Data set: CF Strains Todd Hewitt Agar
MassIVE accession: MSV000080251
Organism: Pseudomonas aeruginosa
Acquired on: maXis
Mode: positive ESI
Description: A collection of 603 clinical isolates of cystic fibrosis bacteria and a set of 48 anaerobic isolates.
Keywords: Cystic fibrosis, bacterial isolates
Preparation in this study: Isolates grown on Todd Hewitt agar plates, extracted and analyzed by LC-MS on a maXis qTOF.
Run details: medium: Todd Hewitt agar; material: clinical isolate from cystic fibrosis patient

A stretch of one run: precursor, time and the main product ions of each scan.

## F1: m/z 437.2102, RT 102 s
idx, M/Z, relative abundance (%)
1, 110.069, 6
2, 130.049, 24
3, 131.007, 6
4, 140.950, 6
5, 147.078, 31
6, 148.078, 10
7, 169.136, 19
8, 177.887, 7
9, 185.007, 5
10, 191.020, 5
11, 203.105, 9
12, 214.910, 6
13, 227.104, 9
14, 231.025, 12
15, 244.032, 5
16, 244.128, 100
17, 244.180, 7
18, 252.047, 5
19, 285.093, 7
20, 294.183, 6
21, 343.195, 14
22, 389.850, 5

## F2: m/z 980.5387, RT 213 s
idx, M/Z, relative abundance (%)
1, 203.102, 19
2, 211.148, 20
3, 228.139, 19
4, 308.196, 32
5, 325.182, 23
6, 411.184, 34
7, 440.245, 19
8, 470.255, 28
9, 489.260, 19
10, 518.257, 43
11, 519.263, 27
12, 526.207, 20
13, 637.378, 39
14, 735.401, 28
15, 747.434, 17
16, 753.414, 94
17, 754.408, 45
18, 814.301, 21
19, 865.480, 30
20, 866.482, 23
21, 963.526, 18
22, 980.540, 100

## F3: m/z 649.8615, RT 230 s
idx, M/Z, relative abundance (%)
1, 183.149, 20
2, 212.138, 21
3, 229.154, 100
4, 230.114, 42
5, 230.151, 25
6, 231.115, 18
7, 244.130, 28
8, 245.130, 18
9, 256.140, 26
10, 266.125, 17
11, 323.169, 30
12, 330.164, 18
13, 331.163, 37
14, 397.194, 24
15, 425.188, 23
16, 428.213, 74
17, 429.214, 63
18, 442.239, 19
19, 533.292, 17
20, 607.830, 20
21, 617.327, 22
22, 625.257, 19

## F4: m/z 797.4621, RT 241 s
idx, M/Z, relative abundance (%)
1, 101.070, 27
2, 187.103, 15
3, 197.129, 16
4, 229.152, 46
5, 245.126, 36
6, 414.255, 16
7, 422.700, 14
8, 428.207, 20
9, 438.269, 15
10, 441.246, 19
11, 530.300, 18
12, 554.327, 21
13, 555.335, 26
14, 583.325, 22
15, 588.298, 16
16, 654.401, 20
17, 665.363, 16
18, 678.764, 17
19, 682.397, 58
20, 683.395, 44
21, 698.387, 53
22, 797.460, 100

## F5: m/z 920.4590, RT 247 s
idx, M/Z, relative abundance (%)
1, 245.125, 19
2, 262.113, 11
3, 279.146, 11
4, 312.180, 11
5, 344.181, 100
6, 345.183, 18
7, 428.219, 12
8, 458.247, 14
9, 513.280, 14
10, 525.250, 10
11, 541.271, 11
12, 588.299, 45
13, 589.302, 21
14, 590.308, 11
15, 597.216, 10
16, 656.778, 11
17, 711.239, 13
18, 725.395, 12
19, 728.455, 11
20, 755.412, 14
21, 800.406, 14
22, 848.416, 12

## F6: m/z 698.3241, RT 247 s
idx, M/Z, relative abundance (%)
1, 217.078, 39
2, 229.154, 100
3, 230.113, 22
4, 230.164, 21
5, 231.161, 25
6, 245.142, 21
7, 324.204, 24
8, 331.167, 17
9, 341.182, 22
10, 361.190, 18
11, 376.186, 25
12, 381.161, 18
13, 423.219, 19
14, 440.255, 37
15, 459.678, 18
16, 514.233, 18
17, 524.731, 18
18, 555.651, 20
19, 558.241, 17
20, 563.788, 17
21, 590.823, 17
22, 610.307, 20

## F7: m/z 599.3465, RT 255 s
idx, M/Z, relative abundance (%)
1, 187.144, 7
2, 195.115, 9
3, 197.130, 19
4, 217.136, 10
5, 230.112, 9
6, 245.126, 6
7, 263.141, 37
8, 264.141, 11
9, 268.197, 6
10, 296.195, 8
11, 325.184, 5
12, 340.132, 10
13, 360.191, 100
14, 361.196, 23
15, 395.260, 6
16, 442.266, 7
17, 444.242, 8
18, 459.205, 8
19, 459.259, 8
20, 460.249, 7
21, 487.207, 5
22, 496.308, 5

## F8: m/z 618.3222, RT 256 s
idx, M/Z, relative abundance (%)
1, 116.076, 17
2, 120.078, 15
3, 183.148, 12
4, 185.164, 68
5, 213.161, 30
6, 217.127, 17
7, 229.104, 14
8, 229.154, 17
9, 230.113, 100
10, 231.117, 15
11, 360.193, 14
12, 376.227, 17
13, 430.715, 18
14, 431.213, 17
15, 431.730, 13
16, 512.250, 33
17, 512.749, 20
18, 519.248, 15
19, 527.295, 13
20, 570.253, 13
21, 616.316, 25
22, 618.317, 26

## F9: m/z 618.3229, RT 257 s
idx, M/Z, relative abundance (%)
1, 86.096, 10
2, 116.068, 17
3, 136.075, 35
4, 185.163, 36
5, 213.160, 54
6, 217.133, 21
7, 229.151, 17
8, 230.113, 100
9, 235.143, 12
10, 376.220, 15
11, 430.719, 20
12, 431.227, 19
13, 455.192, 11
14, 512.245, 32
15, 512.753, 26
16, 513.257, 15
17, 519.240, 11
18, 561.778, 11
19, 594.327, 10
20, 596.312, 11
21, 609.326, 10
22, 616.307, 17

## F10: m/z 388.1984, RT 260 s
idx, M/Z, relative abundance (%)
1, 120.083, 43
2, 148.833, 45
3, 149.022, 100
4, 168.083, 45
5, 199.152, 41
6, 211.082, 38
7, 221.123, 40
8, 246.907, 39
9, 280.119, 40
10, 285.115, 40
11, 288.040, 39
12, 293.085, 40
13, 298.158, 38
14, 314.982, 45
15, 332.155, 42
16, 338.197, 42
17, 360.667, 40
18, 361.658, 42
19, 368.659, 39
20, 368.669, 38
21, 373.215, 39
22, 386.183, 61

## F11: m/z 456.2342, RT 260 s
idx, M/Z, relative abundance (%)
1, 102.056, 22
2, 119.048, 22
3, 120.078, 38
4, 121.083, 22
5, 136.076, 98
6, 182.092, 27
7, 235.143, 100
8, 235.982, 21
9, 237.083, 19
10, 245.131, 36
11, 249.177, 22
12, 261.151, 19
13, 267.938, 21
14, 285.115, 20
15, 303.111, 20
16, 318.173, 22
17, 325.171, 20
18, 325.669, 26
19, 338.128, 20
20, 405.210, 24
21, 406.224, 23
22, 438.206, 20

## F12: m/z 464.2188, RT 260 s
idx, M/Z, relative abundance (%)
1, 86.098, 23
2, 116.071, 12
3, 120.082, 15
4, 185.082, 15
5, 220.119, 12
6, 273.163, 15
7, 304.105, 14
8, 320.268, 14
9, 333.151, 12
10, 345.696, 14
11, 357.654, 13
12, 359.148, 15
13, 375.184, 12
14, 384.673, 12
15, 398.679, 13
16, 407.677, 100
17, 408.177, 65
18, 409.669, 20
19, 420.208, 12
20, 430.855, 12
21, 440.181, 13
22, 464.223, 62

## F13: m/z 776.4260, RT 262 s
idx, M/Z, relative abundance (%)
1, 227.105, 13
2, 245.114, 100
3, 245.722, 13
4, 247.111, 16
5, 263.134, 13
6, 331.163, 17
7, 344.183, 20
8, 365.225, 14
9, 404.140, 15
10, 430.048, 13
11, 438.266, 14
12, 526.673, 14
13, 548.790, 15
14, 583.318, 19
15, 584.325, 25
16, 608.341, 14
17, 627.348, 15
18, 651.720, 13
19, 707.405, 44
20, 708.412, 15
21, 725.421, 53
22, 726.425, 33

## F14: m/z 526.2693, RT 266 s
idx, M/Z, relative abundance (%)
1, 155.079, 30
2, 229.155, 100
3, 230.161, 17
4, 234.131, 17
5, 236.139, 39
6, 246.132, 16
7, 277.154, 22
8, 328.143, 18
9, 329.112, 16
10, 341.159, 17
11, 342.212, 17
12, 359.160, 17
13, 383.226, 17
14, 388.113, 16
15, 389.179, 16
16, 390.238, 16
17, 399.203, 34
18, 406.169, 18
19, 410.958, 18
20, 411.716, 19
21, 482.807, 16
22, 521.278, 18

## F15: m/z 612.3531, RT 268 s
idx, M/Z, relative abundance (%)
1, 171.146, 25
2, 199.110, 16
3, 199.144, 100
4, 227.101, 61
5, 228.104, 16
6, 229.155, 19
7, 230.118, 16
8, 244.130, 15
9, 245.111, 16
10, 248.130, 16
11, 259.157, 19
12, 287.149, 30
13, 298.211, 40
14, 344.182, 87
15, 345.183, 23
16, 399.250, 12
17, 405.201, 18
18, 455.258, 20
19, 472.295, 13
20, 515.229, 12
21, 582.946, 12
22, 583.323, 50

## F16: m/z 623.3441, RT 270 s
idx, M/Z, relative abundance (%)
1, 120.943, 33
2, 129.109, 34
3, 155.079, 32
4, 171.152, 51
5, 184.147, 39
6, 199.144, 90
7, 200.148, 31
8, 227.175, 30
9, 230.116, 63
10, 298.207, 51
11, 326.918, 33
12, 337.221, 31
13, 341.175, 30
14, 374.172, 34
15, 383.224, 52
16, 384.166, 33
17, 426.713, 52
18, 428.209, 31
19, 474.741, 100
20, 475.239, 48
21, 495.012, 32
22, 574.709, 34

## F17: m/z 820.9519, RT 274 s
idx, M/Z, relative abundance (%)
1, 126.037, 14
2, 133.083, 16
3, 167.889, 14
4, 200.143, 16
5, 211.143, 15
6, 228.131, 34
7, 244.128, 16
8, 284.169, 20
9, 308.195, 13
10, 360.189, 100
11, 360.269, 14
12, 361.194, 33
13, 564.372, 16
14, 575.902, 14
15, 583.330, 14
16, 595.317, 15
17, 599.145, 15
18, 641.345, 14
19, 650.764, 18
20, 707.403, 40
21, 707.899, 36
22, 708.880, 18

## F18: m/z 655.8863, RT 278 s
idx, M/Z, relative abundance (%)
1, 120.084, 8
2, 148.058, 12
3, 213.126, 8
4, 227.098, 12
5, 230.114, 8
6, 244.125, 12
7, 245.112, 100
8, 247.138, 10
9, 260.124, 8
10, 355.155, 10
11, 368.208, 9
12, 391.208, 8
13, 424.745, 16
14, 455.260, 15
15, 456.268, 8
16, 473.281, 13
17, 474.288, 11
18, 563.013, 11
19, 583.324, 53
20, 584.328, 22
21, 627.789, 8
22, 638.368, 8

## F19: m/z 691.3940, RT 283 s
idx, M/Z, relative abundance (%)
1, 118.024, 21
2, 174.099, 19
3, 247.128, 19
4, 344.176, 100
5, 376.231, 24
6, 405.209, 18
7, 405.721, 19
8, 417.486, 20
9, 425.246, 29
10, 455.267, 19
11, 456.264, 20
12, 472.281, 25
13, 474.277, 31
14, 474.775, 18
15, 523.808, 26
16, 524.310, 22
17, 536.989, 20
18, 562.186, 19
19, 583.322, 36
20, 584.326, 23
21, 632.348, 19
22, 682.391, 23

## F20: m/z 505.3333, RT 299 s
idx, M/Z, relative abundance (%)
1, 84.086, 13
2, 84.941, 9
3, 136.078, 11
4, 151.007, 8
5, 176.064, 10
6, 229.993, 14
7, 233.178, 12
8, 269.019, 15
9, 271.087, 8
10, 295.230, 9
11, 302.872, 9
12, 318.016, 10
13, 323.256, 9
14, 342.889, 8
15, 345.127, 8
16, 350.916, 9
17, 368.037, 10
18, 368.980, 12
19, 416.274, 9
20, 459.162, 9
21, 503.080, 10
22, 505.336, 100

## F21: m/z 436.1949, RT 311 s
idx, M/Z, relative abundance (%)
1, 106.065, 11
2, 120.042, 16
3, 155.156, 17
4, 175.063, 18
5, 181.940, 11
6, 204.958, 14
7, 207.067, 10
8, 214.956, 15
9, 216.047, 11
10, 228.118, 11
11, 239.114, 11
12, 265.053, 12
13, 265.270, 11
14, 276.159, 100
15, 277.162, 29
16, 288.864, 11
17, 288.895, 11
18, 310.969, 10
19, 313.995, 14
20, 320.987, 11
21, 327.930, 10
22, 358.106, 14

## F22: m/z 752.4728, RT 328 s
idx, M/Z, relative abundance (%)
1, 54.997, 3
2, 151.005, 3
3, 194.960, 3
4, 258.939, 3
5, 263.295, 3
6, 264.130, 3
7, 265.123, 3
8, 266.150, 100
9, 267.153, 25
10, 268.156, 3
11, 284.164, 12
12, 337.112, 3
13, 338.265, 3
14, 339.126, 3
15, 393.729, 5
16, 396.239, 3
17, 411.866, 3
18, 506.292, 3
19, 509.305, 5
20, 553.079, 3
21, 572.940, 3
22, 588.441, 3

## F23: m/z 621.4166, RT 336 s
idx, M/Z, relative abundance (%)
1, 112.085, 8
2, 160.035, 8
3, 201.086, 9
4, 233.048, 9
5, 302.941, 7
6, 330.176, 9
7, 411.163, 8
8, 414.973, 9
9, 429.358, 8
10, 432.995, 9
11, 453.028, 9
12, 467.128, 9
13, 498.092, 8
14, 514.178, 8
15, 525.017, 9
16, 527.973, 8
17, 530.978, 10
18, 541.016, 9
19, 556.148, 9
20, 557.997, 8
21, 619.490, 8
22, 621.415, 100

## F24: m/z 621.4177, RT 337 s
idx, M/Z, relative abundance (%)
1, 131.091, 7
2, 256.062, 9
3, 319.031, 8
4, 324.949, 9
5, 357.148, 7
6, 359.797, 7
7, 371.846, 7
8, 386.990, 8
9, 393.907, 7
10, 399.108, 8
11, 409.034, 10
12, 409.871, 10
13, 411.192, 8
14, 413.041, 9
15, 413.263, 7
16, 416.863, 8
17, 472.044, 10
18, 499.025, 7
19, 502.165, 8
20, 504.917, 8
21, 551.975, 8
22, 621.417, 100

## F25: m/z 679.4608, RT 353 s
idx, M/Z, relative abundance (%)
1, 152.013, 9
2, 224.944, 8
3, 228.975, 8
4, 257.116, 8
5, 292.229, 12
6, 323.989, 8
7, 362.782, 8
8, 369.194, 11
9, 418.687, 10
10, 431.970, 8
11, 476.906, 10
12, 493.144, 9
13, 495.376, 8
14, 522.715, 9
15, 523.888, 8
16, 529.834, 9
17, 544.856, 9
18, 550.579, 9
19, 564.907, 9
20, 576.977, 10
21, 621.050, 8
22, 679.458, 100

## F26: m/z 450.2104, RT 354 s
idx, M/Z, relative abundance (%)
1, 131.002, 8
2, 133.062, 8
3, 167.015, 8
4, 167.921, 7
5, 172.075, 9
6, 175.060, 7
7, 175.087, 8
8, 176.065, 16
9, 177.074, 9
10, 188.069, 11
11, 207.975, 9
12, 210.976, 7
13, 246.993, 8
14, 250.979, 8
15, 276.158, 100
16, 277.159, 30
17, 279.126, 8
18, 299.109, 7
19, 299.137, 7
20, 305.841, 7
21, 324.207, 10
22, 324.895, 9

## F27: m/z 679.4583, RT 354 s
idx, M/Z, relative abundance (%)
1, 115.038, 11
2, 127.124, 9
3, 149.008, 12
4, 159.101, 6
5, 164.925, 10
6, 230.035, 6
7, 245.043, 6
8, 282.874, 7
9, 397.802, 7
10, 399.990, 9
11, 423.169, 7
12, 443.009, 12
13, 448.916, 6
14, 495.752, 9
15, 528.965, 8
16, 576.022, 10
17, 578.960, 7
18, 590.023, 7
19, 594.139, 10
20, 640.229, 7
21, 677.076, 7
22, 679.457, 100

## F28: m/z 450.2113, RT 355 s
idx, M/Z, relative abundance (%)
1, 121.050, 9
2, 133.066, 13
3, 158.910, 10
4, 161.057, 10
5, 173.125, 9
6, 175.061, 12
7, 179.060, 15
8, 204.097, 12
9, 228.979, 11
10, 256.189, 11
11, 258.114, 9
12, 273.968, 8
13, 276.160, 100
14, 276.313, 10
15, 276.984, 12
16, 278.173, 10
17, 289.097, 12
18, 315.147, 11
19, 319.915, 10
20, 328.989, 10
21, 332.170, 10
22, 448.289, 8

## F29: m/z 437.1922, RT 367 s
idx, M/Z, relative abundance (%)
1, 123.115, 6
2, 131.009, 5
3, 146.950, 5
4, 167.020, 5
5, 175.035, 6
6, 182.084, 5
7, 184.129, 5
8, 187.081, 5
9, 187.116, 5
10, 201.942, 5
11, 219.963, 5
12, 226.931, 6
13, 229.050, 5
14, 246.986, 5
15, 247.123, 6
16, 265.016, 6
17, 301.152, 5
18, 303.119, 13
19, 341.907, 5
20, 353.434, 5
21, 359.205, 5
22, 437.191, 100

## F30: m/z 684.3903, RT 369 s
idx, M/Z, relative abundance (%)
1, 116.922, 7
2, 131.084, 9
3, 199.166, 8
4, 233.096, 8
5, 267.044, 8
6, 269.169, 8
7, 270.185, 100
8, 271.189, 30
9, 273.005, 7
10, 332.804, 7
11, 395.119, 8
12, 416.843, 7
13, 437.193, 22
14, 440.749, 8
15, 458.903, 9
16, 488.138, 10
17, 494.894, 7
18, 508.080, 8
19, 526.485, 8
20, 531.068, 7
21, 561.006, 8
22, 578.960, 8
